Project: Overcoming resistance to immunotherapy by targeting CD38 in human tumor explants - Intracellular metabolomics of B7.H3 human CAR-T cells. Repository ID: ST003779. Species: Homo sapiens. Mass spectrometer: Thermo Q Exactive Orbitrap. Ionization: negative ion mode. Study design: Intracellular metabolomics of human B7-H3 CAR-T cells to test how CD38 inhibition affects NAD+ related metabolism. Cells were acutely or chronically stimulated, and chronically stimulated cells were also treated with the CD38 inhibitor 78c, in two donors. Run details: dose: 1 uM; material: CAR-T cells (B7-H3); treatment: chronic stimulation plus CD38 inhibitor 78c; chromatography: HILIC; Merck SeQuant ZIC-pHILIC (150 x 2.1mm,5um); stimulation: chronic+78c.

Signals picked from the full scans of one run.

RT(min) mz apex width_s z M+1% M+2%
2.02 148.051 1.9e6 5 - - -
2.02 131.036 1.7e6 6 - - -
2.02 136.051 1.6e6 3 - - -
2.02 134.036 1.6e6 6 - - -
2.02 83.025 1.5e6 5 - - -
2.04 143.108 1.0e7 10 1 8 -
2.10 242.176 6.3e6 8 1 14 -
2.14 129.092 8.2e6 6 1 8 -
2.14 132.057 2.1e6 8 - - -
2.16 187.007 2.2e6 8 1 9 -
2.16 215.110 2.0e6 6 2 19 -
2.16 171.102 1.7e6 7 - - -
2.18 297.134 2.7e6 6 1 18 -
2.20 153.022 5.5e7 12 1 4 4
2.20 165.067 1.1e7 25 1 8 1
2.20 115.076 4.5e6 6 - - -
2.20 285.218 2.3e6 5 1 19 -
2.20 185.027 1.6e6 13 1 10 -
2.20 121.052 1.5e6 7 - - -
2.22 107.061 2.0e6 5 1 9 -
2.25 207.012 4.0e6 14 1 11 6
2.27 135.056 9.0e7 25 1 8 -
2.29 149.035 2.8e6 24 - - -
2.31 94.981 1.5e7 5 - - -
2.33 151.051 1.1e7 23 1 8 -
2.33 121.041 4.0e6 25 - - -
2.33 129.056 1.5e6 22 - - -
2.35 237.051 1.0e7 27 1 12 1
2.37 475.110 3.9e6 24 - - -
2.43 199.007 2.7e6 14 1 10 5
2.43 213.963 2.5e6 9 1 6 9
2.43 116.907 2.4e6 5 - - -
2.43 253.046 1.8e6 24 - - -
2.51 118.904 3.2e6 12 - - -
2.53 116.907 3.0e6 7 - - -
2.54 91.022 1.3e7 6 - - -
2.56 94.980 1.8e7 8 - - -
2.58 171.012 4.9e6 14 1 8 5
2.64 91.022 1.4e7 5 1 3 -
2.74 94.980 1.8e7 13 - - -
2.74 371.059 1.8e6 15 1 22 4
2.88 139.007 2.2e6 13 1 4 5
2.90 94.980 1.8e7 18 - - -
2.90 128.035 1.7e6 9 1 6 -
2.95 106.041 4.3e6 6 - - -
2.95 132.057 1.9e6 6 - - -
2.95 145.052 1.6e6 6 - - -
3.01 227.019 2.3e6 13 1 10 -
3.09 121.029 7.7e6 14 1 8 -
3.17 106.041 9.4e6 5 - - -
3.17 107.036 6.1e6 5 1 3 -
3.17 132.057 4.7e6 5 - - -
3.17 145.052 3.2e6 5 - - -
3.17 171.067 2.6e6 5 - - -
3.17 121.052 2.4e6 5 - - -
3.17 131.036 1.9e6 5 - - -
3.17 130.041 1.9e6 5 - - -
3.17 157.052 1.9e6 5 - - -
3.17 118.041 1.8e6 5 - - -
3.17 148.051 1.7e6 5 - - -
3.17 133.052 1.5e6 5 - - -
3.17 163.062 1.5e6 5 - - -
3.17 211.072 1.5e6 15 1 9 18
3.19 353.049 1.3e7 15 1 21 4
3.25 259.045 4.4e6 14 1 10 2
3.27 111.009 7.2e6 11 1 6 -
3.31 94.980 1.8e7 16 - - -
3.32 106.041 4.8e6 6 - - -
3.32 107.036 3.6e6 7 - - -
3.32 109.041 2.6e6 6 - - -
3.32 145.052 1.9e6 7 - - -
3.32 148.051 1.6e6 6 - - -
3.32 121.052 1.4e6 7 - - -
3.36 132.057 1.6e6 7 - - -
3.44 124.991 1.3e7 12 1 2 4
3.52 183.066 2.8e6 13 1 10 -
3.64 106.041 3.4e6 5 - - -
3.64 137.035 2.4e6 19 1 6 -
3.64 132.056 1.5e6 5 - - -
3.68 229.035 4.0e6 23 1 10 2
3.73 211.072 3.4e6 17 1 11 -
3.79 129.019 1.4e7 12 1 6 1
3.79 111.009 2.0e6 13 1 6 -
3.79 101.024 1.8e6 12 1 6 -
3.85 94.980 2.0e7 32 - - -
3.85 99.009 1.4e6 13 1 6 -
3.87 76.970 1.5e6 83 - - -
3.93 76.970 1.5e6 6 - - -
3.97 106.041 5.3e6 5 - - -
3.97 107.036 3.7e6 5 - - -
3.97 132.057 2.2e6 3 - - -
3.97 145.052 1.8e6 3 - - -
3.97 131.036 1.7e6 5 - - -
4.02 153.067 2.7e7 27 1 8 -
4.02 512.135 1.9e6 24 - - -
4.02 127.003 1.7e6 17 1 7 -
4.04 245.030 2.0e6 17 1 11 -
4.10 255.062 1.2e7 30 1 11 2
4.10 183.077 3.0e6 34 1 9 -
4.10 227.067 1.7e6 17 1 12 -
4.12 123.056 3.5e7 29 1 7 -
4.12 511.131 8.1e6 24 - - -
4.12 121.041 6.9e6 31 1 7 -
4.12 111.009 1.8e6 7 - - -
4.20 111.009 2.3e6 14 1 5 -
4.22 106.041 5.9e6 5 - - -
4.22 107.036 4.2e6 5 1 4 -
4.22 132.057 2.4e6 5 - - -
4.22 154.998 2.3e6 16 1 7 -
4.22 109.040 2.2e6 5 - - -
4.22 145.052 2.1e6 5 - - -
4.22 121.052 1.6e6 5 - - -
4.24 135.056 5.8e6 51 1 8 -
4.30 178.051 2.4e6 21 1 9 -
4.30 147.030 2.2e6 19 1 5 -
4.30 75.009 1.8e6 17 - - -
4.33 128.035 2.6e6 37 - - -
4.33 394.965 2.5e6 24 1 16 8
4.47 94.980 2.1e7 48 - - -
4.47 76.970 1.7e6 101 - - -
4.49 543.109 2.3e6 15 1 24 7
4.53 106.041 1.1e7 5 1 6 -
4.53 107.036 7.3e6 5 - - -
4.53 132.057 4.6e6 5 - - -
4.53 145.052 3.6e6 5 - - -
4.53 121.052 2.9e6 5 - - -
4.53 171.067 2.4e6 5 - - -
4.53 131.036 2.2e6 5 - - -
4.53 118.041 2.2e6 5 - - -
4.53 157.052 1.9e6 5 - - -
4.53 130.041 1.7e6 5 - - -
4.53 163.062 1.7e6 5 - - -
4.53 133.052 1.6e6 5 - - -
4.53 148.051 1.6e6 5 - - -
4.53 159.067 1.5e6 5 - - -
4.57 73.029 2.2e6 27 - - -
4.64 175.024 1.8e7 23 1 7 1
4.64 287.040 1.3e7 24 1 13 2
4.64 243.051 4.3e6 24 1 11 2
4.64 110.975 3.5e6 13 - - -
4.64 509.078 3.0e6 16 1 20 -
4.64 399.024 2.7e6 13 1 14 4
4.64 477.052 1.8e6 17 1 20 -
4.66 115.003 1.9e6 24 - - -
4.68 94.980 2.0e7 24 - - -
4.68 129.019 6.2e6 22 1 5 -
4.70 227.019 1.7e6 23 - - -
4.82 128.035 2.3e6 14 - - -
4.84 307.112 2.9e6 50 1 16 -
4.86 164.071 5.6e6 15 1 10 -
4.88 174.099 1.4e7 15 - - -
4.97 106.041 5.4e6 5 - - -
4.97 107.036 4.8e6 5 - - -
4.97 145.052 2.7e6 5 - - -
4.97 132.057 2.7e6 5 - - -
4.97 121.052 2.0e6 5 - - -
5.13 107.036 1.1e7 5 - - -
5.13 106.041 1.0e7 5 - - -
5.13 145.052 6.0e6 5 - - -
5.13 132.057 4.7e6 4 - - -
5.13 121.052 4.4e6 5 - - -
5.13 131.036 3.9e6 5 - - -
5.13 109.041 3.7e6 5 - - -
5.13 148.052 3.4e6 5 - - -
5.13 163.062 3.2e6 4 - - -
5.13 122.036 3.2e6 5 - - -
5.13 229.083 2.7e6 35 1 9 -
5.13 172.958 2.7e6 17 - - -
5.13 146.046 2.6e6 58 - - -
5.13 136.051 2.6e6 5 - - -
5.13 118.041 2.4e6 5 - - -
5.13 171.067 2.4e6 5 - - -
5.13 134.036 2.3e6 5 - - -
5.13 157.052 2.1e6 5 - - -
5.13 133.052 2.0e6 5 - - -
5.13 175.062 2.0e6 5 - - -
5.13 123.056 1.9e6 5 - - -
5.13 159.067 1.6e6 5 - - -
5.13 120.057 1.5e6 5 - - -
5.13 130.041 1.5e6 7 - - -
5.13 147.067 1.5e6 5 - - -
5.21 413.084 2.3e6 33 1 17 4
5.24 91.040 4.4e6 14 1 3 -
5.30 94.980 2.0e7 27 - - -
5.30 259.045 3.1e6 28 - - -
5.30 359.062 2.6e6 24 - - -
5.30 200.056 1.7e6 17 1 9 -
5.32 166.054 1.9e6 12 - - -
5.34 107.036 3.4e6 5 - - -
5.34 106.041 2.7e6 5 - - -
5.34 132.057 1.6e6 5 - - -
5.38 89.024 7.6e6 6 - - -
5.38 171.077 2.4e6 16 1 9 -
5.40 328.981 1.4e6 14 1 10 8
5.42 147.030 1.5e7 14 1 6 -
5.42 303.053 3.6e6 10 1 10 -
5.44 251.003 2.7e6 14 1 4 3
5.48 129.019 3.7e6 13 - - -
5.48 245.047 2.4e6 12 1 9 -
5.52 130.087 1.4e7 17 1 7 -
5.54 137.104 1.1e7 17 - - -
5.59 245.030 3.1e6 28 1 9 -
5.61 94.980 1.9e7 20 - - -
5.61 305.051 1.3e7 35 1 12 -
5.61 166.054 2.1e6 23 - - -
5.65 89.024 1.7e7 28 1 3 -
5.79 166.054 1.8e6 10 - - -
5.85 94.980 1.2e7 13 - - -
5.87 187.042 5.0e6 20 - - -
5.88 89.024 1.3e7 10 - - -
5.90 145.014 2.4e6 45 - - -
5.98 130.087 9.0e6 17 1 6 -
5.98 137.104 7.2e6 19 - - -
6.00 267.073 5.7e6 20 1 11 2
6.29 233.030 1.4e6 31 1 9 -
6.31 254.015 5.8e6 21 - - -
6.37 154.057 2.1e6 19 - - -
6.45 365.036 9.4e6 26 1 14 -
6.53 142.998 1.6e6 7 - - -
6.55 320.062 2.2e6 6 1 12 -
6.55 279.059 1.4e6 5 - - -
6.55 302.051 1.4e6 6 1 17 -
6.56 128.035 1.2e8 7 1 6 1
6.56 173.009 8.4e7 17 1 7 1
6.56 111.008 7.8e6 19 1 5 -
6.56 171.077 2.8e6 8 1 8 -
6.56 150.017 1.7e6 7 - - -
6.56 273.072 1.7e6 13 1 13 -
6.56 231.051 1.4e6 14 1 10 -
6.58 153.067 3.8e6 10 1 7 -
6.60 142.998 1.6e6 10 1 8 -
6.62 147.030 1.9e7 8 1 5 1
6.62 87.009 4.6e6 8 1 3 -
6.64 94.980 1.1e7 6 - - -
6.64 140.986 2.3e6 8 - - -
6.64 291.035 1.6e6 17 - - -
6.66 339.057 2.1e6 8 1 11 4
6.68 124.988 1.7e6 8 1 6 -
6.70 146.046 1.8e6 9 1 6 -
6.72 187.025 2.0e6 10 1 7 -
6.74 124.991 3.3e6 9 - - -
6.76 94.980 1.5e7 8 - - -
6.76 172.025 3.6e6 11 1 7 -
6.78 119.035 3.2e6 21 1 5 -
6.80 383.047 4.4e6 20 1 13 3
6.80 101.024 3.6e6 25 1 4 -
6.80 126.905 1.8e6 7 - - -
6.88 200.020 3.0e6 14 1 9 -
6.95 94.980 1.6e7 14 - - -
6.97 166.054 1.8e6 58 - - -
6.99 275.040 1.7e6 19 1 11 -
7.01 75.009 3.3e6 13 1 3 -
7.09 122.085 5.3e6 13 - - -
7.09 116.071 4.2e6 13 1 5 -
7.13 229.083 5.9e6 14 1 10 -
7.15 372.971 3.8e6 15 1 13 5
7.17 191.019 1.3e7 40 1 7 2
7.17 129.019 8.1e6 19 1 6 1
7.17 294.993 3.0e6 16 1 6 4
7.23 115.003 2.8e6 14 1 5 -
7.26 233.030 8.3e6 14 1 9 2
7.30 273.072 1.9e6 22 - - -
7.36 94.980 1.7e7 35 - - -
7.36 120.070 3.6e6 13 - - -
7.38 114.056 4.0e6 14 1 6 -
7.46 255.062 7.2e6 16 1 11 -
7.46 305.051 6.0e6 17 1 12 2
7.46 153.067 2.2e6 15 - - -
7.46 183.077 1.7e6 17 - - -
7.48 245.077 2.0e6 14 1 9 -
7.48 275.040 1.7e6 31 1 11 11
7.50 215.019 1.6e6 15 - - -
7.54 261.061 1.9e7 21 1 11 2
7.54 171.030 3.5e6 23 1 7 -
7.54 365.035 1.5e6 23 1 13 -
7.56 217.035 1.7e6 16 - - -
7.57 190.094 7.9e6 14 - - -
7.57 180.066 3.7e6 14 1 10 -
7.63 105.019 8.5e6 17 1 4 -
7.63 375.074 2.2e6 12 1 15 -
7.65 214.035 3.4e6 17 1 9 -
7.65 219.031 3.0e6 12 1 6 -
7.65 172.958 2.2e6 107 - - -
7.67 166.054 1.8e6 55 - - -
7.81 170.997 1.7e6 10 - - -
7.81 187.025 1.5e6 19 1 9 -
7.90 94.980 1.7e7 8 - - -
7.90 190.035 1.3e7 33 - - -
7.90 130.014 9.6e6 33 - - -
8.00 127.003 4.0e7 17 1 6 1
8.00 170.993 3.4e7 17 1 7 1
8.00 272.088 1.6e6 26 1 13 -
8.06 94.980 1.6e7 5 - - -
8.08 327.047 3.8e6 10 1 12 -
8.14 351.074 2.7e6 10 1 13 -
8.18 362.053 2.0e6 10 1 11 -
8.19 344.976 2.5e6 15 1 13 6
8.19 362.986 2.0e6 17 1 14 7
8.23 363.037 1.9e6 17 1 15 -
8.23 345.027 1.5e6 17 - - -
8.33 201.051 5.4e6 9 1 7 1
8.41 245.043 3.5e6 10 1 7 -
8.43 197.808 2.5e6 10 - - -
8.43 195.810 1.7e6 10 - - -
8.43 132.868 1.6e6 14 - - -
8.45 339.073 7.0e6 10 1 12 -
8.45 338.077 1.7e6 9 - - -
8.45 321.044 1.4e6 10 - - -
8.46 135.030 3.2e8 12 1 4 1
8.46 165.040 1.4e8 13 1 5 1
8.46 349.038 2.1e6 13 - - -
8.46 271.066 1.8e6 9 - - -
8.46 329.072 1.8e6 10 - - -
8.46 341.018 1.6e6 8 - - -
8.48 309.063 7.2e7 9 1 9 2
8.48 308.066 1.7e7 9 - - -
8.48 299.062 2.6e6 9 - - -
8.50 279.052 2.5e8 8 1 8 2
8.50 307.047 2.5e8 8 1 10 2
8.50 306.051 6.4e7 8 - - -
8.50 278.056 6.4e7 8 - - -
8.50 337.058 4.4e7 12 1 10 3
8.50 96.970 1.6e7 10 - - -
8.50 336.062 1.2e7 12 - - -
8.50 135.025 1.8e6 8 - - -
8.50 293.068 1.7e6 9 - - -
8.52 335.042 1.1e8 14 1 12 3
8.52 334.046 2.7e7 14 - - -
8.52 263.057 1.0e7 7 1 8 -
8.52 291.052 2.9e6 9 - - -
8.52 135.035 2.1e6 12 - - -
8.52 262.061 2.0e6 9 - - -
8.52 277.037 1.5e6 9 - - -
8.54 163.025 2.2e8 13 1 6 1
8.54 103.003 5.1e7 13 1 4 1
8.54 136.033 1.4e7 7 - - -
8.54 327.056 6.5e6 10 1 11 -
8.54 134.895 4.0e6 5 - - -
8.54 363.037 2.6e6 9 - - -
8.54 135.024 2.6e6 10 - - -
8.54 75.009 2.2e6 13 - - -
8.54 383.026 1.8e6 6 - - -
8.54 317.032 1.5e6 6 - - -
8.56 173.009 3.6e7 8 1 6 -
8.56 269.014 5.0e6 8 - - -
8.56 242.067 4.1e6 9 1 10 -
8.56 268.017 1.4e6 6 - - -
8.58 239.003 1.5e7 7 1 3 4
8.58 266.998 1.3e7 7 1 3 3
8.58 88.040 5.5e6 5 - - -
8.58 129.019 5.0e6 6 - - -
8.58 142.998 4.0e6 21 - - -
8.58 316.980 3.8e6 7 - - -
8.58 238.007 3.6e6 7 - - -
8.58 266.002 3.3e6 8 - - -
8.58 334.058 2.7e6 7 - - -
8.58 133.014 2.6e6 12 - - -
8.58 362.986 2.1e6 7 - - -
8.58 323.079 1.6e6 7 - - -
8.60 98.967 8.8e6 12 - - -
8.60 94.980 6.6e6 8 - - -
8.60 92.928 5.6e6 13 - - -
8.60 344.975 4.0e6 7 1 12 -
8.60 94.925 3.6e6 17 - - -
8.60 362.053 3.5e6 8 1 14 -
8.60 245.077 2.4e6 9 - - -
8.60 330.919 2.3e6 17 1 28 39
8.60 189.051 1.7e6 13 1 15 -
8.60 189.021 1.6e6 9 - - -
8.60 261.061 1.6e6 13 - - -
8.62 219.051 5.6e6 22 - - -
8.62 351.074 1.8e6 9 1 13 -
8.62 258.920 1.5e6 21 - - -
8.64 88.004 6.3e6 6 - - -
8.64 294.009 3.3e6 9 1 9 -
8.64 320.062 2.0e6 12 - - -
8.64 261.072 1.9e6 10 - - -
8.64 312.908 1.7e6 20 1 23 -
8.66 190.035 1.0e8 10 1 6 1
8.66 71.014 2.9e6 13 - - -
8.66 222.991 2.0e6 9 - - -
8.68 145.014 6.9e8 10 1 6 1
8.68 115.003 2.2e7 9 1 4 -
8.68 214.996 9.0e6 9 1 6 31
8.68 180.991 6.6e6 8 1 6 27
8.68 160.025 6.1e6 10 1 7 -
8.68 144.006 3.8e6 12 - - -
8.68 196.985 2.1e6 10 - - -
8.68 226.012 1.8e6 12 - - -
8.79 288.908 1.5e6 18 - - -
8.81 286.911 3.4e6 18 - - -
8.81 232.924 2.8e6 18 - - -
8.81 123.061 2.2e6 5 - - -
8.83 129.019 3.2e7 13 1 5 1
8.83 191.019 1.4e7 15 1 7 -
8.83 198.954 4.5e6 18 - - -
8.83 172.958 2.1e6 12 - - -
8.83 252.941 1.8e6 20 - - -
8.85 208.934 1.2e7 20 - - -
8.85 123.061 5.3e6 5 - - -
